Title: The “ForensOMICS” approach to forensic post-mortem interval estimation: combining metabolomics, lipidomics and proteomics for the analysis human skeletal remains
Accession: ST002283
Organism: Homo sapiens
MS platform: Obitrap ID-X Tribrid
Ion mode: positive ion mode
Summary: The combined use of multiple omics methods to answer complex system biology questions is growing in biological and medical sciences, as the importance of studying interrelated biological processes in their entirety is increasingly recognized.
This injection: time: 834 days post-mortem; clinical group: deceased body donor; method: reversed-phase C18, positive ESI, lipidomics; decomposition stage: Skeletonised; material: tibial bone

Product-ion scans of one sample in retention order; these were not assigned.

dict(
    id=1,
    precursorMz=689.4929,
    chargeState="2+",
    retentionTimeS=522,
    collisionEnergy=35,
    peaks=[(121.5932,7),(127.6448,6),(131.0706,6),(132.3386,7),(133.0857,68),(136.4532,6),(137.9383,9),(144.9052,7),(144.9478,7),(162.7034,9),(173.4594,100),(177.1118,21),(177.1858,8),(262.2529,17),(263.2566,12),(282.5150,9),(300.0723,9),(360.7891,10),(396.7223,9),(435.9245,10),(504.3117,11),(505.3160,15),(627.5893,24),(673.5049,11),(685.0459,11),(691.4556,13),(1077.4218,10),(1254.4124,11)]
)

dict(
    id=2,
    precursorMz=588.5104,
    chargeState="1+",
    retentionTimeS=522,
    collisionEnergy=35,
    peaks=[(84.9866,1),(87.0888,1),(91.0640,1),(109.9506,1),(120.0336,1),(201.2568,1),(369.3512,3),(400.9137,1),(458.5146,1),(588.5084,100)]
)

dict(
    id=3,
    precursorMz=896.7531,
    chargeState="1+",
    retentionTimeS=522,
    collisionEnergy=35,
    peaks=[(108.9353,21),(113.1216,24),(142.0879,29),(153.0734,29),(303.9183,42),(309.1081,39),(321.2490,43),(355.4372,42),(380.4119,41),(393.4439,41),(416.6599,39),(461.9588,44),(518.9509,51),(549.4895,100),(725.6296,43)]
)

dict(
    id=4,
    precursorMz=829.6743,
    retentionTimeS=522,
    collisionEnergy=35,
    peaks=[(95.0769,3),(105.0421,4),(113.8824,4),(124.0952,6),(124.9997,6),(126.1138,5),(173.9824,7),(184.0733,100),(329.0160,7),(370.4448,7),(383.0027,8),(404.0287,7),(506.1281,7),(583.9722,7),(605.2710,7)]
)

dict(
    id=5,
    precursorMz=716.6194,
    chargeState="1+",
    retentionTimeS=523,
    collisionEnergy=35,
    peaks=[(87.0446,3),(89.0605,17),(95.0861,4),(97.1018,2),(103.0398,6),(109.1020,7),(111.1174,3),(121.1018,2),(133.0871,13),(133.1021,3),(135.1181,7),(147.1183,7),(161.1339,10),(165.1649,2),(175.1495,4),(177.1138,6),(179.1801,2),(189.1644,2),(215.1809,2),(233.2284,2),(241.2187,5),(243.2127,5),(245.2290,2),(259.2437,2),(295.2299,2),(369.3276,4),(369.3561,100),(503.3119,9)]
)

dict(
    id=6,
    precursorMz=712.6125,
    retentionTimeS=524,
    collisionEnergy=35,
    peaks=[(89.0603,100),(117.0919,16),(133.0868,86),(159.7970,17),(177.1128,18),(197.7714,17),(299.0635,24),(355.0732,41),(369.3549,23),(379.0739,17),(439.3441,26),(448.7737,19),(492.3098,17),(602.3027,17),(645.3687,21)]
)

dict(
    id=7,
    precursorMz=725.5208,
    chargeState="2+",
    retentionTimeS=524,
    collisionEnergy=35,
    peaks=[(131.0702,7),(133.0857,73),(144.9848,6),(163.3443,6),(173.4598,100),(173.6154,6),(177.1119,27),(177.9271,6),(199.6272,6),(207.6384,7),(221.1387,19),(235.1577,8),(240.7799,7),(309.1902,9),(353.2185,11),(367.3366,14),(369.3524,34),(383.3318,15),(385.3682,10),(450.9734,8),(577.5175,10),(615.1516,8),(654.3062,9),(723.3317,9),(847.6060,10),(1169.8568,14),(1205.3922,10),(1257.9109,9)]
)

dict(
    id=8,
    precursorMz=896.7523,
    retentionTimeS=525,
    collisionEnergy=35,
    peaks=[(95.0853,44),(120.8325,47),(129.1049,63),(131.8592,64),(214.8668,70),(236.1244,73),(368.0708,73),(428.8293,100),(465.3585,95),(550.5375,93),(617.8972,81)]
)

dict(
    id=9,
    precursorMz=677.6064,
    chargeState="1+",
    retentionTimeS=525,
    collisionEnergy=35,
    peaks=[(81.0577,1),(120.0205,1),(179.2235,1),(262.2749,1),(550.6655,1),(553.1332,1),(591.1071,1),(659.5580,2),(672.4117,1),(677.6070,100)]
)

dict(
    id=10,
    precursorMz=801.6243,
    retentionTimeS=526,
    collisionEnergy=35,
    peaks=[(89.0595,2),(90.9870,3),(124.9995,7),(148.9774,4),(157.1403,4),(162.9105,4),(184.0732,100),(185.0766,22),(186.0782,12),(203.0260,5),(209.1284,5),(237.8011,4),(317.3300,5),(483.9397,5),(581.1927,5),(673.0859,4),(779.4832,5),(801.6257,16)]
)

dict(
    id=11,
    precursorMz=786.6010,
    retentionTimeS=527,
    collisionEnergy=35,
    peaks=[(95.0853,5),(95.1059,1),(109.1010,4),(121.1007,3),(130.0650,3),(133.0854,2),(143.1593,3),(184.0730,10),(223.0634,6),(236.2363,4),(244.0992,3),(261.7842,3),(299.0615,7),(311.2949,6),(343.6820,3),(355.0715,8),(359.0292,6),(375.8886,3),(429.0885,7),(500.1745,3),(631.5143,2),(631.5659,100)]
)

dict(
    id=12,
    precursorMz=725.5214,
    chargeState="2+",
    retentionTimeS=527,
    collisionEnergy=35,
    peaks=[(133.0858,100),(147.3237,10),(147.3331,11),(147.3430,12),(147.3522,33),(147.3626,29),(147.3727,11),(173.4629,69),(177.1120,62),(194.8651,10),(199.6259,11),(221.1383,27),(224.6279,10),(228.6321,11),(229.6532,12),(258.1665,10),(264.0676,14),(265.1644,11),(341.3418,15),(425.3640,11),(438.8632,12),(451.7609,10),(717.5122,25),(916.5744,14),(1048.6387,15),(1149.4452,12),(1169.8478,17),(1213.8732,18)]
)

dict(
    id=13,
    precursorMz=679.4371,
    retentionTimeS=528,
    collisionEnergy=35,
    peaks=[(89.0595,9),(119.0898,8),(257.2097,7),(300.2476,8),(322.6957,8),(337.0878,9),(343.0543,17),(383.3326,11),(399.1183,23),(446.3306,8),(455.1806,29),(466.1403,8),(511.2432,100),(567.3054,36),(661.5717,10),(679.4418,64)]
)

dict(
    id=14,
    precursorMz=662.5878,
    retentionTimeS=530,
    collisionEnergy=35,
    peaks=[(89.0595,1),(644.5780,1),(662.5879,100)]
)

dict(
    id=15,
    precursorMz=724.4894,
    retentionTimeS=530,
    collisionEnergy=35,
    peaks=[(89.0602,1),(133.0866,1),(305.0786,2),(343.0585,14),(361.1402,1),(379.1521,1),(399.1217,23),(455.1850,30),(486.3066,1),(511.1794,2),(511.2009,2),(511.2476,100),(567.3101,43),(623.3736,31),(679.4370,7)]
)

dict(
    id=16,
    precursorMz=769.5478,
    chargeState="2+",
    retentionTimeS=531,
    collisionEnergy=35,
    peaks=[(133.0858,100),(147.3356,8),(147.3464,8),(147.3559,19),(147.3657,10),(173.4554,16),(173.4651,27),(177.1121,63),(199.1256,9),(221.1387,29),(229.6516,10),(265.1643,15),(337.7593,7),(341.3405,14),(353.2179,12),(385.3686,12),(397.2425,8),(544.5150,15),(916.5715,9),(1004.6185,10),(1048.6497,9),(1049.6442,10),(1073.4528,8),(1136.6965,8),(1168.8459,10),(1256.9031,12),(1257.9005,8),(1344.9554,9)]
)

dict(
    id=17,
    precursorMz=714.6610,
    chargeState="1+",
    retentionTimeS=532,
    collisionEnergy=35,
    peaks=[(89.0602,36),(100.9925,27),(105.0704,28),(113.0602,47),(123.0135,32),(152.1797,31),(168.1867,26),(222.7535,29),(259.1712,41),(363.1751,41),(368.9472,33),(369.3546,37),(386.3451,100),(387.3497,99),(551.5075,34)]
)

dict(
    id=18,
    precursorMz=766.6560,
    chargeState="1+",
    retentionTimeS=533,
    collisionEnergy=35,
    peaks=[(95.0856,41),(98.8590,29),(107.8636,31),(109.1010,61),(112.0136,35),(130.1243,40),(193.8865,51),(218.1215,53),(224.9159,44),(269.7316,57),(287.0189,60),(304.7444,51),(306.1941,53),(332.1082,62),(369.3521,100),(408.8598,56),(416.2418,57),(466.3623,62),(467.3687,100),(491.2801,54),(493.3892,86),(494.3925,81),(577.5154,88)]
)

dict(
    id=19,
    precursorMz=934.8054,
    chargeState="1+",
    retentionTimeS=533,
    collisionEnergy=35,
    peaks=[(102.0003,32),(104.1136,35),(114.1286,37),(115.0956,35),(115.9414,36),(133.0862,51),(188.2319,47),(235.2719,51),(280.0808,57),(311.2939,54),(855.7363,100)]
)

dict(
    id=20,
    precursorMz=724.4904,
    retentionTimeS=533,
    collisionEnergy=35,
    peaks=[(89.0602,1),(343.0584,12),(369.3552,2),(399.1218,19),(455.1850,29),(511.2011,2),(511.2477,100),(567.3102,36),(623.3737,28),(679.4366,7)]
)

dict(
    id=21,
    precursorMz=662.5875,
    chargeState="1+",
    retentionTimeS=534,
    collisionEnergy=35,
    peaks=[(147.3569,1),(173.4578,2),(644.5771,1),(662.5875,100)]
)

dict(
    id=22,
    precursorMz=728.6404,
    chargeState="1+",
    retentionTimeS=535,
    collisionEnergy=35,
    peaks=[(84.9055,11),(89.0602,100),(96.9041,11),(112.8905,14),(133.0868,70),(177.1134,32),(297.1467,11),(367.3388,22),(369.3529,13),(377.4116,12),(451.0599,12),(459.2817,18),(551.5114,13),(554.3178,12),(620.2023,13),(663.0193,13),(710.4868,15),(711.5684,41)]
)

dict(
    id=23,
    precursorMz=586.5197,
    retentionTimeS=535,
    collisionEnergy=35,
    peaks=[(89.0596,100),(133.0857,94),(154.8595,37),(177.1124,34),(185.1862,28),(219.9624,29),(258.7518,29),(339.2552,26),(371.2281,67),(437.2139,29),(569.4387,38)]
)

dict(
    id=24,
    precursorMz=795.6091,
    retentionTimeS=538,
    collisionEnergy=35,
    peaks=[(87.0156,3),(95.0855,3),(98.1115,3),(113.8701,4),(128.8719,3),(129.9056,4),(184.0735,21),(232.9987,5),(234.9311,5),(281.0986,5),(300.9496,5),(451.7156,6),(515.3705,6),(580.7122,6),(656.5148,5),(684.7374,5),(776.9095,6),(795.6119,100)]
)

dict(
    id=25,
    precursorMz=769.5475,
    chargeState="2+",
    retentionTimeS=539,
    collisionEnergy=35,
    peaks=[(133.0858,71),(134.0895,10),(137.1456,7),(138.8293,8),(166.7534,7),(173.4593,100),(177.1121,29),(184.0726,10),(199.1254,15),(221.1385,15),(221.6399,9),(230.1102,8),(259.9240,7),(296.8445,9),(315.2849,9),(341.3415,13),(385.3676,9),(558.0447,10),(760.3044,13),(761.5387,10),(1125.8220,12)]
)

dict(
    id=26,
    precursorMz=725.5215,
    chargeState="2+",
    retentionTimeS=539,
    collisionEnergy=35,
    peaks=[(133.0858,37),(165.9424,6),(173.4585,100),(177.1122,19),(188.1554,7),(220.5563,7),(250.6193,7),(300.6651,8),(367.3375,19),(369.3526,28),(385.3710,8),(499.8358,8),(511.5695,8),(649.5175,8),(663.0236,9),(1087.9572,10),(1121.0770,9)]
)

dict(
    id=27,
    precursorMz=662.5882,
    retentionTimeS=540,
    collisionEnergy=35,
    peaks=[(173.4614,5),(381.2913,1),(644.5800,2),(662.5875,100)]
)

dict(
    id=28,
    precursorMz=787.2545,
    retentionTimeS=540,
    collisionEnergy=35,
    peaks=[(86.0963,6),(124.9997,6),(184.0734,100)]
)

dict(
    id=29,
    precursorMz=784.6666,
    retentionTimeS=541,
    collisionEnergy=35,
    peaks=[(115.0538,22),(122.1392,23),(122.1661,23),(124.0336,24),(136.1125,23),(176.7915,32),(299.7263,33),(784.6556,100)]
)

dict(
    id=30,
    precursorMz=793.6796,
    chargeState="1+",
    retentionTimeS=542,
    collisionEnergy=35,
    peaks=[(89.0597,100),(94.9299,25),(133.0857,77),(161.0807,47),(169.8177,43),(177.1124,57),(193.0229,45),(197.9152,57),(236.1739,57),(269.1107,59),(368.0663,58),(376.7104,57),(390.0207,58),(453.7615,52),(487.1059,62),(497.5544,55),(543.8805,59),(577.4125,58),(788.3157,57)]
)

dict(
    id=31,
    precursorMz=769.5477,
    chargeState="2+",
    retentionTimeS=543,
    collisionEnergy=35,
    peaks=[(133.0858,78),(173.4598,100),(175.0965,8),(177.1120,47),(178.0509,6),(199.1252,8),(221.1387,19),(243.1509,10),(251.6666,9),(310.9832,7),(311.2721,7),(314.9968,7),(341.3426,11),(355.7927,8),(370.3565,7),(385.3702,10),(397.2440,10),(458.9628,8),(584.7005,8),(758.4005,7),(761.5358,11),(969.3154,9),(1005.6174,11)]
)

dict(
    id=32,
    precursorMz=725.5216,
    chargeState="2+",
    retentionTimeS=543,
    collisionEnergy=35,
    peaks=[(125.8399,8),(128.1230,6),(129.1609,7),(133.0858,59),(134.0894,9),(140.4576,7),(156.7789,9),(159.4203,8),(159.6528,7),(173.4585,100),(177.1123,41),(178.8312,8),(181.9138,9),(197.8151,10),(199.1263,9),(203.7632,9),(222.5847,11),(257.2085,11),(278.9801,10),(367.3376,13),(369.3523,30),(383.3348,14),(450.6551,9),(578.8032,10),(677.1741,10),(892.7695,14),(913.3887,11),(1215.7159,11)]
)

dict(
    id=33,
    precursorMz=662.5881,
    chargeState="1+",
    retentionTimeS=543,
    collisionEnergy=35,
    peaks=[(173.4591,2),(644.5771,2),(662.5876,100)]
)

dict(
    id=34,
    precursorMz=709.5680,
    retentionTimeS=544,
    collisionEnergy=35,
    peaks=[(87.0447,3),(89.0602,3),(133.0870,4),(143.0529,2),(144.0454,34),(175.0974,2),(177.1131,3),(227.2024,2),(240.0320,2),(327.0809,10),(328.0842,9),(383.1447,18),(384.1481,23),(418.8980,2),(439.2077,21),(440.2109,31),(495.2706,31),(496.2741,58),(551.3340,11),(552.3368,35),(592.5136,7),(607.3970,10),(608.3998,55),(630.9028,2),(636.4348,2),(663.4571,4),(664.3935,2),(664.4631,100)]
)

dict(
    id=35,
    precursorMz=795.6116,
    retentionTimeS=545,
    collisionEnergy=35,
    peaks=[(141.9608,5),(184.0732,24),(232.1558,6),(312.9722,6),(319.1335,6),(472.4380,8),(496.3737,11),(706.7618,7),(732.6671,7),(759.6201,7),(772.0208,7),(795.6146,100)]
)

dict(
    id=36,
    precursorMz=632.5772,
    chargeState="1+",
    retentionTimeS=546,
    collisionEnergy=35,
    peaks=[(89.0595,1),(250.2530,2),(262.2528,3),(614.5852,2),(632.5768,100)]
)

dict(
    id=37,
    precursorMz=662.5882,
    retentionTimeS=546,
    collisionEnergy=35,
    peaks=[(262.2525,1),(644.5788,1),(662.5872,100)]
)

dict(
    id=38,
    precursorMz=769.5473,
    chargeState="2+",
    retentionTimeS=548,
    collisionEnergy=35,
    peaks=[(131.0702,11),(133.0858,71),(138.9432,5),(173.4625,100),(175.0963,6),(177.1121,29),(178.3957,5),(182.5634,5),(221.1381,20),(240.8178,5),(251.6647,9),(256.4563,5),(341.3414,10),(353.2197,7),(434.8489,6),(452.7421,7),(469.3496,7),(761.0316,6),(769.5458,20),(1004.6171,8),(1005.6216,7),(1137.7023,9),(1352.8977,6)]
)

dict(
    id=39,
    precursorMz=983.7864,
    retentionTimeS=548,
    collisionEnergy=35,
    peaks=[(99.0694,51),(116.8497,61),(140.8910,61),(265.9571,100),(323.9114,88),(350.8633,85),(555.7775,80),(695.5213,88),(981.6455,95)]
)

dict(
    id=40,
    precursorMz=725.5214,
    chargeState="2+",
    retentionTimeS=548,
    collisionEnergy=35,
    peaks=[(126.5982,5),(128.1789,7),(131.4566,6),(133.0859,18),(137.7989,6),(152.4575,6),(164.1107,7),(170.5057,6),(173.4595,100),(174.1598,6),(177.1118,15),(268.6278,8),(369.3530,14),(374.3864,8),(447.9283,8),(465.0173,11),(600.1357,8),(727.6055,9),(1109.6931,9),(1249.0696,12)]
)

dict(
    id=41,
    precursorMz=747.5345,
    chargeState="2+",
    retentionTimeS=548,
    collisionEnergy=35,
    peaks=[(131.0698,13),(133.0858,96),(134.0892,20),(147.3382,19),(147.3474,20),(147.3579,40),(147.3680,26),(147.3872,17),(172.1152,19),(173.4594,100),(177.1120,51),(178.1155,14),(220.0824,27),(221.1387,24),(233.7287,13),(261.7723,15),(369.3521,30),(380.2528,13),(429.4712,13),(433.0724,14),(606.4238,16),(731.5438,24),(740.0276,14),(749.0373,26),(749.5975,22),(749.6630,53),(1346.0039,17),(1393.8517,16)]
)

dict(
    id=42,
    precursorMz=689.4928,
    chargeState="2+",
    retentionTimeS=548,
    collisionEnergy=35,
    peaks=[(133.0858,100),(138.9249,13),(147.3317,15),(147.3416,19),(147.3519,31),(147.3617,48),(147.3733,11),(147.3804,18),(153.5202,15),(166.8179,13),(173.4583,96),(177.1125,44),(202.2847,14),(218.2939,16),(219.8429,14),(255.9928,16),(283.2634,21),(310.6229,19),(312.2141,18),(340.3115,15),(349.5919,17),(433.9644,15),(505.3125,27),(690.9948,42),(719.9124,16),(810.7451,16),(1154.9744,18)]
)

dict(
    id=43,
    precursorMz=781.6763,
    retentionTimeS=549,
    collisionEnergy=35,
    peaks=[(87.0439,42),(96.0742,38),(97.8910,57),(101.0519,40),(121.0550,54),(129.8482,52),(157.1030,69),(161.0559,60),(199.1330,68),(212.9791,68),(239.8947,64),(256.8009,73),(271.9433,77),(291.8252,85),(339.2888,83),(378.8631,73),(410.0817,73),(442.7624,82),(548.2707,90),(603.5327,80),(604.5360,100),(781.6717,82)]
)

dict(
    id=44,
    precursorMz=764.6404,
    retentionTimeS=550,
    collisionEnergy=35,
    peaks=[(95.0854,18),(96.9632,12),(118.0789,14),(119.0847,15),(154.8115,18),(181.0859,18),(183.1896,16),(193.0086,18),(260.0138,19),(465.3586,68),(603.5333,31),(607.5560,20),(634.2271,22),(635.8352,23),(695.5564,23),(746.7022,29),(764.6461,100)]
)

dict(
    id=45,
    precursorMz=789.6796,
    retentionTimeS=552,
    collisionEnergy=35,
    peaks=[(86.0963,5),(87.0440,1),(89.0596,4),(124.9997,5),(133.0859,3),(143.8907,1),(184.0735,100),(185.0765,2),(186.0781,1),(220.2065,2),(293.0372,2),(382.0455,1),(484.4956,2),(560.7078,1),(789.6863,8)]
)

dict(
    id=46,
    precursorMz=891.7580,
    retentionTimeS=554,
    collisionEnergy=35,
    peaks=[(170.1093,60),(184.0490,67),(288.1554,69),(292.8003,76),(314.8912,67),(469.3721,72),(574.6742,71),(611.8960,69),(891.7520,100)]
)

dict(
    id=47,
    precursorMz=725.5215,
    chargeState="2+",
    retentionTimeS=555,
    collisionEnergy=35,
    peaks=[(127.3359,5),(133.0858,46),(150.1528,6),(173.4596,100),(177.1124,23),(218.2787,7),(221.1387,7),(221.2791,7),(232.4793,8),(282.2404,7),(341.3406,8),(369.3525,56),(427.4914,7),(453.3590,14),(608.2649,7),(744.7259,9),(849.4677,10),(862.6161,8),(988.6937,8),(1081.7950,9)]
)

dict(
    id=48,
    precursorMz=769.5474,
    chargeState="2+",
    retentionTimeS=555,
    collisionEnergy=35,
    peaks=[(133.0858,98),(150.4223,11),(155.0985,13),(163.6724,13),(173.4600,100),(177.1122,73),(182.9082,12),(194.4095,13),(199.1255,14),(221.1385,25),(235.3075,13),(236.3121,13),(341.3409,31),(385.3714,21),(412.4267,16),(485.2964,25),(589.6274,15),(696.5355,14)]
)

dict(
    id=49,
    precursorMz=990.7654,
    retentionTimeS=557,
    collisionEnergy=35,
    peaks=[(101.0911,3),(242.2479,32),(280.3001,27),(284.2948,6),(298.3102,37),(316.3208,9),(445.8596,5),(451.8918,5),(472.1369,4),(504.5148,18),(522.5250,100),(524.3277,7),(540.5353,38),(746.7399,13),(748.5393,68),(764.7499,21),(766.5465,10)]
)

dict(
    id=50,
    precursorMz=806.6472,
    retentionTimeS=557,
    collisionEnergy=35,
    peaks=[(89.0597,6),(91.0785,2),(98.9511,2),(100.9806,2),(133.0857,4),(143.9902,4),(222.8905,4),(225.9496,4),(231.7560,4),(406.7990,4),(411.2540,4),(497.0364,4),(806.6475,100)]
)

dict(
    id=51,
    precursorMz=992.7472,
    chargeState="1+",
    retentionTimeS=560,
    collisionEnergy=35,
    peaks=[(98.9485,57),(107.0099,46),(180.0282,71),(199.1675,82),(233.8706,73),(259.9784,83),(578.3328,89),(879.2198,100)]
)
